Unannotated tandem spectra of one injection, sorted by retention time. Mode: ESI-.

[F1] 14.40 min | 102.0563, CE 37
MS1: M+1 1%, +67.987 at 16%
69.770 19
72.357 40
84.662 19
86.931 20
98.824 20
102.056 100

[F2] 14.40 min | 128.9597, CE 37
71.367 100
94.733 36

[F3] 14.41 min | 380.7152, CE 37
126.905 100
380.716 14

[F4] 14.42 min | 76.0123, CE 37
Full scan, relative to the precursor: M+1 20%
72.016 21
76.012 100

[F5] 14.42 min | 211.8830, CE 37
126.905 100
127.101 3
177.800 3
211.884 7

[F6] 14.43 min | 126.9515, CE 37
126.905 100
127.048 1

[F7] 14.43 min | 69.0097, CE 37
67.107 49
69.010 100

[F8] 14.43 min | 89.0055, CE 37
64.299 97
64.302 100

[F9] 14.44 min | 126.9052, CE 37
126.905 100
127.049 1

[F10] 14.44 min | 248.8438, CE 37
98.949 100
112.986 6
126.905 9
248.844 19

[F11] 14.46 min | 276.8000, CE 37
126.905 100
276.800 82

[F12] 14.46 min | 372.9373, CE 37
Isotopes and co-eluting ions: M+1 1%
126.905 100

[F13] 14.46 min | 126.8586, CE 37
126.905 100
127.050 1

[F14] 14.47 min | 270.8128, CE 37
126.905 100
270.812 2

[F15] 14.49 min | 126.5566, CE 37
126.905 100
127.049 1

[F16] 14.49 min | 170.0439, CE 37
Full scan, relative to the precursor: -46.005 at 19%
51.580 5
53.333 5
102.056 100

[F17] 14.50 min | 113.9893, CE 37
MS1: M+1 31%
65.261 89
67.557 99
87.463 100

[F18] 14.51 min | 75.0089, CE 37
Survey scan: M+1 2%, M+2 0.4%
72.993 6
75.009 100

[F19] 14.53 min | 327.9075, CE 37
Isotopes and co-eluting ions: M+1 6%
126.905 100

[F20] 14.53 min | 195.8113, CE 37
54.180 69
66.155 68
74.705 63
100.558 63
123.906 72
126.905 100
128.047 70
131.344 70

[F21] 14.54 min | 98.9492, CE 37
82.954 5
98.949 100

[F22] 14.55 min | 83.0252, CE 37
67.008 3
72.948 4
83.025 100

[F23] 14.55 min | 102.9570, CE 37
57.034 4
59.014 100
98.983 3

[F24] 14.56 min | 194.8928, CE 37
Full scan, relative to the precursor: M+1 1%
71.115 2
126.905 100
194.894 3

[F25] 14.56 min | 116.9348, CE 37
73.030 37
106.016 4
116.935 100

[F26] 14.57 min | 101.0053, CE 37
84.951 100
101.005 19

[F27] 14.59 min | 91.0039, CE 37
63.292 56
72.781 100

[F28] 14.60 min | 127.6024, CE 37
72.509 100
97.835 65
104.593 61
110.084 63

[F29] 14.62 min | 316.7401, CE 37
112.986 17
118.117 2
126.905 35
316.740 100

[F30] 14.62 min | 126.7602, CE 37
126.905 100

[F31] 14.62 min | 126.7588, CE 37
126.905 100
127.050 1

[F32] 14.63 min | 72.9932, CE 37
57.492 80
57.798 63
72.993 100

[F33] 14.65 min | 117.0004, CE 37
50.997 14
73.030 100

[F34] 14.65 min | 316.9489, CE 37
112.986 43
126.905 100
151.942 9

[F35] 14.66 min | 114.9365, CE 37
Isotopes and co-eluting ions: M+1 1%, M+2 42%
53.918 2
61.046 2
71.880 7
114.937 100

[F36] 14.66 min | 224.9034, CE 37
126.905 100
224.903 2

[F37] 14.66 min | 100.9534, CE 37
84.951 100

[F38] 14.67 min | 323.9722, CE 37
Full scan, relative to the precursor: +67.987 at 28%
126.905 100
251.952 4

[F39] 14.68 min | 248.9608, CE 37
98.949 100
112.986 6
126.905 12

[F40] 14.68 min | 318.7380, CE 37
74.084 4
103.027 4
126.906 30
147.094 4
318.739 100

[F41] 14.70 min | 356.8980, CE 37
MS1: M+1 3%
50.684 3
61.992 3
62.226 3
64.162 3
72.357 7
126.905 100
207.505 3
215.300 3
282.997 3
293.661 3

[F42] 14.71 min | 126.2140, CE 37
69.591 21
126.213 100

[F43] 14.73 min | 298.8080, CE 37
72.415 29
86.515 26
90.312 24
110.451 31
126.905 100

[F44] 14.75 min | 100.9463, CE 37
84.951 4
100.946 100

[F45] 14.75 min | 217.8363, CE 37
62.638 3
63.279 3
70.387 3
72.397 5
77.636 3
85.290 4
126.905 52
132.432 3
217.837 100

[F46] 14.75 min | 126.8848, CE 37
126.905 100
127.050 1

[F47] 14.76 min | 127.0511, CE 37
126.905 100

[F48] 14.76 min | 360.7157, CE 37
71.029 34
71.032 6
100.049 6
126.906 64
187.996 5
360.716 100

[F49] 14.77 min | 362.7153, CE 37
53.836 7
86.660 6
90.889 6
100.620 6
116.277 7
126.905 77
342.537 7
362.717 100

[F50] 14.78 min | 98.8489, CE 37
82.954 100

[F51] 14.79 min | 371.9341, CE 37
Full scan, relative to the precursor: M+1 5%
126.905 100

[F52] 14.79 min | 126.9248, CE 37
126.905 100
127.050 1

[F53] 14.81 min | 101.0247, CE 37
84.951 100

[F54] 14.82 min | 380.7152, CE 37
126.905 100
380.716 14

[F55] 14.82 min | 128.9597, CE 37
72.620 100
75.615 53
81.763 54
115.307 63

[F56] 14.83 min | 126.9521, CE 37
126.905 100

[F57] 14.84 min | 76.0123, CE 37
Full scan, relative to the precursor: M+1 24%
52.600 14
61.106 12
72.397 20
76.012 100

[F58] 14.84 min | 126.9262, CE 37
126.905 100
127.052 1

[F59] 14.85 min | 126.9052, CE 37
126.905 100

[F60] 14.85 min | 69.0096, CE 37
68.996 67
69.009 100

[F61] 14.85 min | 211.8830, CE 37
83.876 3
123.053 3
126.905 100
211.884 6

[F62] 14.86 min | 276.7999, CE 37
126.905 100
276.800 85

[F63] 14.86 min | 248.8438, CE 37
98.949 100
112.986 7
126.905 9
248.844 16

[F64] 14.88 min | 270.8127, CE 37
126.905 100

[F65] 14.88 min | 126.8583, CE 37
126.905 100
127.050 1

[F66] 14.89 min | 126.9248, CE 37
126.905 100

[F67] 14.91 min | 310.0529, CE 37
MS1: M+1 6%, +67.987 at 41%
51.036 15
86.967 19
102.056 93
126.906 34
170.044 100
174.077 31

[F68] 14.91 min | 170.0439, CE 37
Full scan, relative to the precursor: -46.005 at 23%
63.543 4
65.816 5
67.098 5
86.285 5
102.056 100
159.857 5

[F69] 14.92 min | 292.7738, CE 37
119.389 2
126.905 100
229.373 3
246.217 3
292.774 36

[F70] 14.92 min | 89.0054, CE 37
50.352 87
56.607 100
64.727 86
64.821 84
78.097 77

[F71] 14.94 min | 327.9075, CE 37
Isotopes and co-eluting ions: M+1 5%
126.905 100

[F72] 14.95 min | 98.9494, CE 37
82.954 5
98.949 100

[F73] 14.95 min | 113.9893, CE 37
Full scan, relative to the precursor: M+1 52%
71.096 100

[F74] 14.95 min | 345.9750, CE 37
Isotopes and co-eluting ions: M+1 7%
59.144 17
64.222 18
71.300 21
80.804 21
88.532 18
91.128 22
99.788 23
100.946 100
120.511 17
149.230 20
214.929 20

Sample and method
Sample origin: Mus musculus
MS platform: Thermo Q Exactive Plus Orbitrap
Study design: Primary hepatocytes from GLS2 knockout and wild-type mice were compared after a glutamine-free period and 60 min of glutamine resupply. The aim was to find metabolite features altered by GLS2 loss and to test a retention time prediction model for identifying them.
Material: primary hepatocytes
Treatment: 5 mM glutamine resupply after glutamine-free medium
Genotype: GLS2 knockout
Time: 60 min after glutamine
Run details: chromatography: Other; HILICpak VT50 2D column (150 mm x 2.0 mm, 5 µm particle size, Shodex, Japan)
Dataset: GLS2KO vs WT mouse hepatocytes
